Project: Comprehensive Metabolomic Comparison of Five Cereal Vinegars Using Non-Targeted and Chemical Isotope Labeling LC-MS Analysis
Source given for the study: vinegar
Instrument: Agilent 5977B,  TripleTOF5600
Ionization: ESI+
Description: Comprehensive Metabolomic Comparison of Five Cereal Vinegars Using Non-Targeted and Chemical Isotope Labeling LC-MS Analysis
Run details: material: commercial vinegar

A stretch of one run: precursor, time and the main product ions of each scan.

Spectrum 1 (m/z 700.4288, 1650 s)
- 480.2762, 44
- 700.4305, 999

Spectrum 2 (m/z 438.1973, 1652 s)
- 141.9681, 999

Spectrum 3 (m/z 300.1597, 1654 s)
- 128.0620, 278
- 141.0700, 220
- 152.0597, 81
- 167.0842, 83
- 170.0926, 101
- 170.1037, 87
- 186.0849, 149
- 186.1006, 75
- 194.0029, 75
- 198.0899, 999
- 212.1073, 95
- 254.1511, 576
- 284.0399, 90
- 300.1638, 74

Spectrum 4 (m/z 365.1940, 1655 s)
- 84.9643, 17
- 131.0845, 42
- 300.8329, 32
- 365.1889, 999

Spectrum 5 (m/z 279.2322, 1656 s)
- 57.0729, 22
- 65.0409, 42
- 93.0339, 34
- 121.0299, 92
- 149.0231, 999
- 171.0326, 11
- 173.0494, 24
- 201.0466, 163

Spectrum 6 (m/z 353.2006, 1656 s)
- 67.0559, 48
- 157.9722, 148
- 160.9895, 75
- 240.0785, 183
- 241.0738, 569
- 335.1913, 662
- 353.2058, 999

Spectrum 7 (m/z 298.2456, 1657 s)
- 55.0556, 32
- 69.0718, 106
- 73.0515, 145
- 91.0584, 162
- 206.0177, 122
- 249.9867, 370
- 249.9987, 134
- 266.0281, 312
- 282.0511, 999

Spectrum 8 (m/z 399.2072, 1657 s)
- 57.0727, 25
- 71.0897, 84
- 111.0439, 216
- 129.0525, 38
- 181.0539, 134
- 223.0470, 99
- 241.0810, 257
- 335.1902, 894
- 353.1722, 125
- 353.1891, 486
- 353.2023, 999

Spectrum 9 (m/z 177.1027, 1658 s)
- 55.9371, 472
- 56.9685, 238
- 57.9356, 116
- 71.9315, 340
- 71.9513, 122
- 72.9393, 999
- 84.9603, 270
- 89.9413, 123
- 90.9046, 214
- 94.9020, 310
- 117.9326, 373
- 128.9523, 354
- 135.9257, 341
- 177.1042, 226

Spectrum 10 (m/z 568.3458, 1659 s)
- 89.0620, 99
- 105.0688, 161
- 121.0632, 274
- 131.0925, 120
- 133.0856, 332
- 147.0796, 95
- 165.0961, 135
- 269.1581, 403
- 359.2143, 298
- 447.2333, 55
- 447.2575, 221
- 447.2826, 221
- 551.2810, 61
- 551.3187, 999

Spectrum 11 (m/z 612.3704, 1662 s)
- 147.0696, 114
- 221.0827, 224
- 266.9987, 312
- 268.9926, 198
- 281.0541, 165
- 283.0507, 212
- 355.0688, 574
- 356.0730, 423
- 357.0690, 999
- 400.9837, 116
- 402.9748, 133
- 402.9929, 117
- 595.3456, 328
- 612.3624, 349

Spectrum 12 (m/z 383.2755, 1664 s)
- 84.9566, 11
- 337.2106, 42
- 383.2799, 999

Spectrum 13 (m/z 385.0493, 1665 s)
- 59.0513, 437
- 77.0175, 388
- 80.9733, 171
- 98.9773, 126
- 98.9838, 999
- 129.0502, 539
- 174.8898, 334
- 174.9897, 376
- 174.9973, 167
- 192.8626, 263
- 251.0013, 300
- 376.0622, 491

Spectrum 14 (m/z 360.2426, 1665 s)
- 115.0724, 47
- 360.2463, 999

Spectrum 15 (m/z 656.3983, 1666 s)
- 89.0557, 34
- 105.0676, 267
- 119.0514, 40
- 147.0782, 44
- 269.1536, 60
- 639.3318, 552
- 639.3846, 999

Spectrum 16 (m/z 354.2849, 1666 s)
- 55.0576, 16
- 57.0739, 65
- 59.0522, 311
- 87.0456, 125
- 89.0648, 45
- 101.0972, 130
- 103.0758, 999
- 107.0658, 42
- 119.0620, 22
- 119.0718, 30
- 163.1309, 93
- 175.1292, 97
- 273.2280, 45
- 354.2844, 64

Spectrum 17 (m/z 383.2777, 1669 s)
- 55.0576, 101
- 69.0736, 454
- 81.0692, 246
- 95.0463, 400
- 109.0676, 999
- 109.0993, 428
- 342.2346, 784

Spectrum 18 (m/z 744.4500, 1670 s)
- 89.0636, 110
- 105.0692, 160
- 149.1012, 143
- 269.1548, 128
- 401.2291, 312
- 727.4099, 999
- 727.4342, 421

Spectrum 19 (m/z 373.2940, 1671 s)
- 73.0496, 346
- 75.0446, 139
- 133.0149, 99
- 224.9317, 134
- 250.9732, 201
- 250.9892, 141
- 251.9627, 85
- 252.9651, 565
- 266.9965, 227
- 268.0016, 72
- 268.9929, 999
- 283.0453, 221
- 287.0078, 176
- 357.0692, 466

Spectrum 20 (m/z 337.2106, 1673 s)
- 55.0571, 121
- 122.0980, 495
- 132.0814, 468
- 136.1142, 476
- 139.8850, 193
- 150.0860, 999
- 164.1035, 574
- 178.0808, 435
- 224.9112, 734
- 235.1829, 875
- 236.8328, 126
- 301.2250, 142

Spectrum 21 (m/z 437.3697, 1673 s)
- 69.0701, 27
- 121.1027, 36
- 127.0047, 75
- 149.0160, 40
- 149.0298, 40
- 210.1852, 999
- 227.2114, 25
- 238.2129, 51
- 437.3642, 467

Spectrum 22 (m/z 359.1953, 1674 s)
- 74.9331, 83
- 84.9618, 132
- 127.0045, 216
- 178.0787, 256
- 186.9243, 131
- 271.8238, 158
- 286.9680, 243
- 342.0838, 354
- 342.1017, 487
- 359.1907, 999

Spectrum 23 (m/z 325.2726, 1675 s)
- 67.0575, 273
- 82.9908, 304
- 95.0881, 266
- 130.9820, 208
- 149.0238, 999
- 150.0251, 223
- 192.9812, 758
- 242.8308, 378
- 247.1648, 381
- 249.0498, 191
- 279.1556, 203
- 279.2339, 304
- 280.0938, 913
- 307.1525, 478

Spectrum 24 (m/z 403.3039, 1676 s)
- 65.0396, 48
- 111.0084, 63
- 113.0946, 159
- 139.0083, 71
- 213.0655, 175
- 279.2238, 475
- 279.2416, 150
- 295.0694, 463
- 313.0851, 397
- 313.1032, 159
- 321.0726, 54
- 385.0712, 999

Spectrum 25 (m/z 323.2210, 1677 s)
- 69.0312, 221
- 69.0723, 221
- 93.0684, 128
- 98.9755, 132
- 110.9745, 982
- 114.9489, 999
- 189.0868, 183
- 219.0124, 788
- 323.2231, 957

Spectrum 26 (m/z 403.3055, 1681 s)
- 81.0717, 141
- 129.0221, 133
- 157.0574, 147
- 185.0751, 479
- 185.0847, 80
- 217.0265, 519
- 250.0462, 248
- 279.2156, 196
- 279.2301, 327
- 295.0819, 874
- 313.0970, 208
- 385.0651, 115
- 385.0865, 999
- 386.0509, 154

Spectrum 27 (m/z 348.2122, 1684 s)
- 69.0331, 40
- 93.0747, 188
- 98.9843, 218
- 127.8840, 220
- 201.0298, 207
- 260.9114, 157
- 348.2112, 999

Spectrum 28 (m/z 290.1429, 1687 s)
- 56.9706, 106
- 69.0329, 110
- 74.0592, 144
- 88.0776, 132
- 115.0409, 226
- 130.9012, 161
- 145.8618, 191
- 171.1031, 172
- 185.1007, 191
- 228.2365, 133
- 242.2480, 999
- 272.0031, 116
- 272.1381, 145
- 290.1426, 599

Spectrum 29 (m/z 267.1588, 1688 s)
- 51.0275, 27
- 55.9375, 26
- 56.9671, 22
- 77.0401, 410
- 84.9633, 24
- 98.9732, 18
- 105.0340, 849
- 116.9983, 23
- 134.0981, 21
- 149.0595, 999
- 156.8889, 255
- 178.9630, 17
- 184.8863, 130
- 250.9749, 29

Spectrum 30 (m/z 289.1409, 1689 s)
- 84.9611, 156
- 127.8821, 135
- 128.8919, 34
- 144.8903, 72
- 201.8813, 156
- 289.1417, 999

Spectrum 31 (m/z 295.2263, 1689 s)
- 67.0571, 377
- 81.0722, 999
- 84.9596, 318
- 105.0724, 236
- 107.0841, 238
- 123.1136, 383
- 157.0989, 577
- 190.9972, 477
- 201.0511, 489
- 217.8531, 679
- 217.8654, 357
- 249.2277, 363
- 277.2091, 574
- 277.2227, 297

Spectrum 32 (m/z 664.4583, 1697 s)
- 73.0676, 72
- 147.0976, 370
- 147.1089, 147
- 647.4327, 999
- 647.4642, 48

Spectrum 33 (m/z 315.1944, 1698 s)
- 53.0403, 43
- 93.0743, 114
- 95.0559, 87
- 98.9743, 88
- 105.0783, 121
- 121.0689, 98
- 133.1007, 205
- 145.1062, 107
- 151.1112, 146
- 161.0568, 507
- 213.1376, 173
- 230.9105, 45
- 297.1627, 153
- 315.1941, 999

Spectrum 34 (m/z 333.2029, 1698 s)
- 98.9813, 475
- 98.9892, 792
- 127.8936, 360
- 132.8988, 367
- 133.0673, 551
- 166.9675, 411
- 169.8612, 830
- 213.0737, 929
- 214.9204, 700
- 246.2137, 999
- 273.8555, 264

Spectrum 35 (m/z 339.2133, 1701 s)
- 55.0571, 356
- 105.0659, 123
- 138.9392, 425
- 147.0764, 146
- 237.8642, 741
- 277.2230, 999
- 294.1167, 617

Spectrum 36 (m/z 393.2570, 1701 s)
- 57.0765, 42
- 149.0240, 592
- 150.0264, 798
- 151.0199, 187
- 151.0298, 170
- 180.0940, 74
- 207.0359, 159
- 207.0948, 80
- 308.2099, 195
- 309.1949, 999
- 360.0764, 53
- 375.2169, 107
- 375.2525, 537

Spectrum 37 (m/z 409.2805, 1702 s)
- 57.0722, 99
- 149.0116, 12
- 149.0242, 36
- 207.1095, 168
- 217.0526, 43
- 224.1325, 94
- 224.1418, 116
- 308.1987, 860
- 326.8577, 158
- 363.1223, 18
- 374.2410, 647
- 392.2485, 999
- 409.2834, 98

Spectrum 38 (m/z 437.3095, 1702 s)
- 57.0731, 97
- 149.0263, 93
- 207.1176, 71
- 224.1389, 130
- 225.1111, 65
- 308.1964, 595
- 374.2103, 63
- 374.2424, 420
- 374.2581, 150
- 377.2302, 127
- 392.2555, 999
- 419.2404, 134
- 435.8052, 68
- 437.3150, 68

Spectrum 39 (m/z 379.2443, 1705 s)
- 201.0420, 32
- 286.8000, 154
- 379.2471, 999

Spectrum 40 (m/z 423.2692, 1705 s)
- 121.0298, 33
- 261.0497, 24
- 423.2751, 999

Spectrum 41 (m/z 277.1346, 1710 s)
- 57.0728, 52
- 65.0420, 74
- 91.0572, 87
- 149.0178, 112
- 151.0602, 84
- 194.8681, 128
- 194.9341, 96
- 205.0755, 999
- 206.0858, 781
- 234.0768, 931
- 235.0774, 54
- 235.0917, 54
- 235.1559, 140
- 277.1350, 777

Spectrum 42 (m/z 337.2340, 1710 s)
- 55.0572, 49
- 124.9874, 37
- 337.2295, 999

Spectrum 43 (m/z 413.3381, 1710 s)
- 70.0675, 85
- 99.0404, 196
- 115.0795, 328
- 115.0909, 289
- 116.0639, 142
- 301.1391, 999
- 367.1664, 504

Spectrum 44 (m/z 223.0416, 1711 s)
- 73.0482, 95
- 115.0049, 48
- 118.9983, 96
- 132.9221, 37
- 133.0138, 114
- 160.9522, 97
- 162.9337, 39
- 162.9664, 120
- 164.9865, 105
- 175.9749, 43
- 188.9807, 38
- 189.0176, 169
- 190.9993, 999
- 207.0303, 967

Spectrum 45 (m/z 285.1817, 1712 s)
- 55.9356, 49
- 74.9362, 171
- 84.0823, 181
- 97.9661, 195
- 129.0648, 299
- 174.8574, 87
- 285.1844, 999

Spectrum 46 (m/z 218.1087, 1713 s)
- 55.0543, 12
- 70.0679, 96
- 72.0810, 30
- 73.0286, 47
- 83.0456, 51
- 84.0812, 196
- 126.0902, 36
- 128.1071, 67
- 135.9233, 28
- 138.0907, 28
- 156.0990, 104
- 182.1142, 48
- 182.1253, 32
- 200.1261, 999

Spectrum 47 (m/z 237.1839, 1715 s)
- 55.9375, 474
- 56.9662, 50
- 74.9362, 173
- 91.0564, 191
- 93.0665, 257
- 132.9034, 999
- 133.9144, 463
- 163.0356, 170
- 165.9042, 429
- 167.9189, 173
- 175.1539, 265
- 189.0713, 733
- 221.0975, 198

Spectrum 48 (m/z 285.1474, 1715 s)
- 72.9412, 129
- 85.0992, 279
- 98.9659, 151
- 115.0375, 162
- 119.0883, 495
- 121.0336, 999
- 149.0616, 185
- 169.8796, 789
- 189.8590, 834
- 214.0234, 221

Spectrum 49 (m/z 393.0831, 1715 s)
- 57.0754, 124
- 149.0228, 999
- 151.0305, 302
- 156.8851, 410

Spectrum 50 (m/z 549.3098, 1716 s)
- 133.0558, 50
- 133.0683, 102
- 207.1318, 82
- 549.3145, 999

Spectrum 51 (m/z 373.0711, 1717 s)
- 73.0484, 408
- 74.0445, 178
- 209.0174, 112
- 250.9795, 245
- 251.9628, 123
- 252.9649, 941
- 266.9958, 379
- 268.9822, 233
- 268.9962, 740
- 281.0485, 130
- 283.0390, 195
- 283.0572, 87
- 357.0641, 999
- 357.0871, 195

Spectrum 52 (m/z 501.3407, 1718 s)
- 57.0344, 46
- 57.0706, 46
- 75.0474, 157
- 131.0652, 624
- 133.0659, 559
- 151.0742, 852
- 163.1086, 77
- 189.1254, 999
- 207.1370, 479
- 245.1853, 190
- 279.1958, 405
- 501.3373, 542

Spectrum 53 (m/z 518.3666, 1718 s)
- 57.0733, 184
- 101.0589, 35
- 133.0665, 241
- 149.0771, 43
- 151.0770, 999
- 189.1234, 192
- 207.1478, 100
- 445.2776, 294
- 501.3531, 156

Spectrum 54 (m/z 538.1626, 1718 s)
- 73.0461, 76
- 147.0696, 108
- 148.0691, 109
- 207.0391, 43
- 267.0049, 146
- 281.0503, 999
- 282.0410, 500
- 283.0485, 877
- 326.9434, 162
- 326.9608, 81
- 328.9560, 108
- 328.9711, 162
- 417.0460, 122
- 521.1298, 136

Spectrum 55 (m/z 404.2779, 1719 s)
- 89.0696, 331
- 90.0559, 83
- 90.0875, 999
- 90.0995, 167
- 217.0570, 388
- 261.0439, 283
- 271.2253, 433

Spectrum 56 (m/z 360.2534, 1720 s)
- 145.0977, 431
- 175.1409, 158
- 213.1324, 174
- 269.1998, 196
- 271.1949, 786
- 271.2111, 786
- 280.2411, 999

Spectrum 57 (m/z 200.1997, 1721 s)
- 55.9380, 441
- 56.0548, 38
- 70.0647, 214
- 71.9298, 130
- 72.9382, 999
- 76.9314, 180
- 84.0479, 329
- 84.9632, 283
- 112.9544, 218
- 122.9540, 341
- 126.0934, 230
- 128.0597, 116
- 182.1148, 69
- 182.1243, 138

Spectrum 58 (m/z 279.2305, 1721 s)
- 57.0718, 29
- 65.0409, 40
- 77.0368, 14
- 80.0261, 17
- 93.0343, 48
- 121.0283, 90
- 129.0681, 19
- 133.0205, 12
- 149.0229, 999
- 153.0724, 10
- 171.0347, 19
- 173.0443, 22
- 183.0363, 13
- 201.0473, 167

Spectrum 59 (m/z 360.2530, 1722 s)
- 67.0524, 178
- 84.9566, 50
- 97.0643, 53
- 133.0966, 63
- 271.1996, 715
- 280.2314, 999

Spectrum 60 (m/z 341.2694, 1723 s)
- 91.0541, 270
- 152.0529, 116
- 152.0643, 349
- 165.0686, 999
- 167.0859, 244
- 228.0943, 320
- 229.0309, 107
- 229.0537, 285
- 247.0609, 296
- 265.0583, 307
- 277.2076, 235

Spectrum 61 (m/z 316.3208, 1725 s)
- 70.0636, 52
- 84.9593, 14
- 88.0788, 109
- 106.0855, 111
- 116.0668, 67
- 214.9183, 23
- 316.3171, 999

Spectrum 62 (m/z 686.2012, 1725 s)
- 147.0653, 89
- 209.0297, 170
- 221.0818, 65
- 325.9842, 79
- 341.0116, 122
- 343.0161, 245
- 355.0711, 138
- 357.0551, 111
- 357.0770, 83
- 430.0906, 30
- 431.0887, 168
- 686.2058, 999

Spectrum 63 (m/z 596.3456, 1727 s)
- 121.1049, 16
- 123.0143, 71
- 161.1300, 55
- 163.1071, 101
- 163.1166, 293
- 219.1732, 265
- 293.2223, 25
- 356.0728, 81
- 365.2634, 999
- 365.2921, 137
- 579.3048, 241

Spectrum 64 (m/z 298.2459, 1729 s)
- 73.0490, 104
- 74.0540, 39
- 191.0099, 169
- 205.0142, 175
- 206.0228, 131
- 208.0249, 132
- 215.9737, 90
- 238.0035, 188
- 249.9858, 675
- 266.0246, 498
- 282.0492, 999

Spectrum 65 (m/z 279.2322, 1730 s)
- 57.0750, 14
- 65.0400, 60
- 77.0400, 17
- 80.0244, 17
- 93.0359, 52
- 121.0276, 147
- 128.0643, 13
- 149.0225, 999
- 152.0549, 19
- 171.0356, 23
- 173.0517, 37
- 183.0357, 11
- 201.0454, 201

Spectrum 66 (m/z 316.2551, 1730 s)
- 71.0861, 106
- 84.9605, 116
- 85.1043, 232
- 110.9817, 529
- 135.1157, 292
- 253.1937, 999

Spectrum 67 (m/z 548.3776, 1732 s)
- 57.0348, 21
- 131.0740, 16
- 149.0822, 50
- 163.1067, 173
- 195.1131, 57
- 219.1730, 261
- 221.1332, 121
- 293.2104, 128
- 365.2684, 999
- 531.3564, 438

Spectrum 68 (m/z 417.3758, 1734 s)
- 65.0375, 164
- 92.0463, 146
- 119.0784, 222
- 120.0897, 223
- 162.9150, 260
- 201.0089, 289
- 251.0461, 242
- 254.0896, 243
- 295.0818, 787
- 313.0832, 405
- 313.1024, 811
- 340.7483, 282
- 381.1477, 397
- 385.0794, 999

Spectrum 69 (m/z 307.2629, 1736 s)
- 55.0221, 332
- 56.0618, 237
- 69.0721, 306
- 82.9911, 999
- 84.9606, 226
- 110.9759, 417
- 111.0746, 167
- 111.0809, 388
- 113.8652, 338
- 145.8562, 383
- 158.9966, 300
- 171.1346, 207
- 219.9816, 117
- 247.0040, 124

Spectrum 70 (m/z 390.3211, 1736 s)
- 73.0480, 207
- 224.9304, 156
- 250.9845, 132
- 251.9660, 176
- 252.9692, 264
- 267.0007, 520
- 268.0024, 91
- 268.9919, 999
- 282.0466, 163
- 283.0560, 140
- 356.0784, 157
- 357.0480, 275
- 357.0687, 902
- 373.0840, 120

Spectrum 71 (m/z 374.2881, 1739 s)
- 73.0486, 253
- 98.9890, 209
- 250.9802, 714
- 253.9662, 431
- 267.9860, 398
- 268.0148, 197
- 268.9849, 345
- 269.0077, 202
- 269.9953, 999
- 277.2021, 250
- 284.0355, 152
- 295.2247, 160
- 358.0656, 170
- 358.0870, 170

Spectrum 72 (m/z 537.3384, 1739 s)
- 147.0631, 69
- 148.0658, 37
- 221.0799, 35
- 248.9850, 59
- 259.1213, 42
- 265.0237, 72
- 281.0525, 224
- 282.0479, 246
- 327.9539, 48
- 341.0234, 49
- 415.0434, 55
- 416.0343, 57
- 504.0959, 51
- 537.3336, 999

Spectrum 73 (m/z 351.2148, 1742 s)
- 59.0334, 330
- 87.0657, 715
- 88.0642, 190
- 98.9708, 167
- 115.0934, 559
- 116.0963, 363
- 143.0912, 161
- 144.0948, 121
- 171.1204, 726
- 172.1237, 999
- 230.9052, 205
- 249.2046, 159
- 333.1927, 246
- 351.2099, 284

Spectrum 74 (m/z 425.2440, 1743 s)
- 237.0618, 177
- 249.0661, 227
- 253.1031, 122
- 307.1356, 134
- 319.1424, 822
- 323.1751, 999
- 337.1481, 141
- 337.1657, 141
- 343.2014, 107
- 355.1613, 506
- 377.2219, 112
- 389.2060, 113
- 389.2492, 151
- 407.2371, 232

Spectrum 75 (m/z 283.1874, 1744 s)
- 55.9377, 126
- 72.9372, 145
- 113.9619, 121
- 149.1305, 158
- 156.8657, 142
- 172.8622, 459
- 188.8547, 222
- 190.8739, 257
- 200.8608, 126
- 213.8888, 430
- 241.8811, 126
- 265.1779, 105
- 267.0181, 119
- 283.1860, 999

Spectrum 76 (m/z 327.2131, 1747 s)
- 77.0408, 99
- 80.9739, 119
- 98.9844, 999
- 151.0535, 64
- 152.0632, 351
- 153.0736, 100
- 168.0572, 92
- 174.9904, 154
- 215.0268, 299
- 228.0831, 49
- 228.0972, 59
- 233.0380, 59
- 250.9969, 62
- 251.0528, 123

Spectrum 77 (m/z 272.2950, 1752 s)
- 62.0629, 132
- 71.0872, 212
- 72.0860, 356
- 72.9387, 215
- 84.9627, 619
- 93.0692, 324
- 121.0700, 185
- 138.9641, 297
- 139.0040, 297
- 150.0530, 206
- 156.8881, 999
- 168.0057, 326
- 230.8782, 128
- 254.2465, 870

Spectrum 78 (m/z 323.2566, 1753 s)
- 69.0736, 361
- 83.0494, 396
- 84.9638, 200
- 91.0537, 104
- 129.0629, 493
- 140.9811, 387
- 153.0622, 537
- 159.1238, 548
- 166.9629, 140
- 172.8613, 999
- 236.1012, 167
- 241.7576, 506

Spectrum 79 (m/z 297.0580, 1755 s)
- 59.9931, 96
- 73.0494, 105
- 88.0215, 190
- 116.0507, 160
- 148.0231, 177
- 179.0009, 66
- 191.0019, 220
- 192.9924, 47
- 203.0016, 81
- 205.0180, 160
- 207.0297, 207
- 248.9873, 621
- 265.0216, 662
- 281.0513, 999

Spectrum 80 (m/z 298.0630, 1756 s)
- 59.9920, 17
- 84.9635, 122
- 89.0296, 104
- 116.0509, 71
- 174.8562, 117
- 179.9994, 59
- 190.9969, 244
- 249.9835, 296
- 266.0187, 413
- 282.0537, 999

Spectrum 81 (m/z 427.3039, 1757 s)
- 55.0577, 168
- 57.0708, 284
- 57.0786, 114
- 73.0678, 773
- 133.0633, 999
- 147.1010, 639
- 177.1207, 100
- 189.1268, 518
- 245.1953, 354
- 279.1970, 377
- 301.1348, 523

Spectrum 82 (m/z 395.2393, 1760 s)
- 165.0146, 130
- 308.1391, 36
- 313.1649, 251
- 395.2449, 999

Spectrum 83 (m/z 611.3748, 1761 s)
- 73.0487, 112
- 221.0850, 229
- 222.0872, 161
- 266.9995, 282
- 267.9990, 245
- 281.0498, 251
- 282.0481, 201
- 327.9654, 70
- 355.0700, 642
- 356.0691, 999
- 385.9573, 69
- 400.9871, 94
- 401.9877, 205
- 611.3710, 892

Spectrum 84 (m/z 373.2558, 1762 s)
- 73.0475, 291
- 180.9625, 100
- 251.9715, 108
- 252.9625, 299
- 252.9755, 190
- 265.0211, 121
- 267.0030, 422
- 268.0036, 152
- 268.9951, 999
- 270.9801, 189
- 283.0585, 118
- 287.0126, 130
- 355.0761, 127
- 357.0725, 964

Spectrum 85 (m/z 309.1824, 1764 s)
- 55.0542, 29
- 59.0520, 40
- 98.9738, 86
- 119.0855, 38
- 123.0460, 77
- 137.0567, 43
- 151.0750, 185
- 174.1318, 52
- 179.1090, 60
- 193.1209, 999
- 226.8718, 30
- 267.8688, 40
- 291.1899, 126
- 309.1785, 374

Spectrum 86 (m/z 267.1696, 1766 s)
- 56.9689, 76
- 77.0406, 72
- 80.9740, 154
- 98.9851, 999
- 105.0338, 117
- 140.8994, 43
- 149.0598, 255
- 156.8901, 398
- 178.9624, 36
- 179.0889, 36
- 184.8834, 246
- 193.0832, 37
- 202.9193, 43
- 250.9639, 66

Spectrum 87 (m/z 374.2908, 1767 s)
- 67.0564, 30
- 73.0478, 425
- 74.0505, 32
- 109.1004, 58
- 155.1023, 505
- 167.1351, 333
- 253.9508, 235
- 253.9744, 176
- 255.2219, 177
- 268.0176, 483
- 268.9993, 242
- 269.9894, 999
- 358.0581, 139

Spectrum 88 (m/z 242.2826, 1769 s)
- 55.9370, 216
- 56.9436, 73
- 57.0701, 48
- 72.9385, 288
- 97.9677, 524
- 98.9736, 319
- 100.9674, 65
- 140.9560, 114
- 141.9580, 707
- 172.8595, 485
- 200.8648, 273
- 204.8517, 138
- 228.8670, 49
- 242.2794, 999

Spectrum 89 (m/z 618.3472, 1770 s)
- 55.0568, 177
- 111.0479, 126
- 129.0551, 430
- 183.1003, 350
- 201.1131, 787
- 255.1553, 111
- 329.1606, 72
- 383.2058, 156
- 401.2090, 120
- 401.2271, 439
- 583.3325, 48
- 601.2936, 98
- 601.3278, 999
- 601.3551, 147

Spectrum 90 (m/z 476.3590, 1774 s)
- 73.0326, 11
- 86.0950, 12
- 104.1067, 109
- 132.0962, 17
- 132.1076, 15
- 135.0766, 20
- 176.1108, 23
- 195.0088, 18
- 240.0504, 13
- 353.1235, 56
- 353.1458, 24
- 476.3553, 999

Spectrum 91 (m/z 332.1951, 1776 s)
- 88.0742, 19
- 98.9828, 139
- 105.0733, 21
- 118.9430, 87
- 127.0091, 90
- 140.9210, 24
- 184.8533, 27
- 194.9173, 56
- 204.8954, 57
- 249.8268, 190
- 254.8676, 64
- 284.2956, 388
- 290.8521, 34
- 332.1955, 999
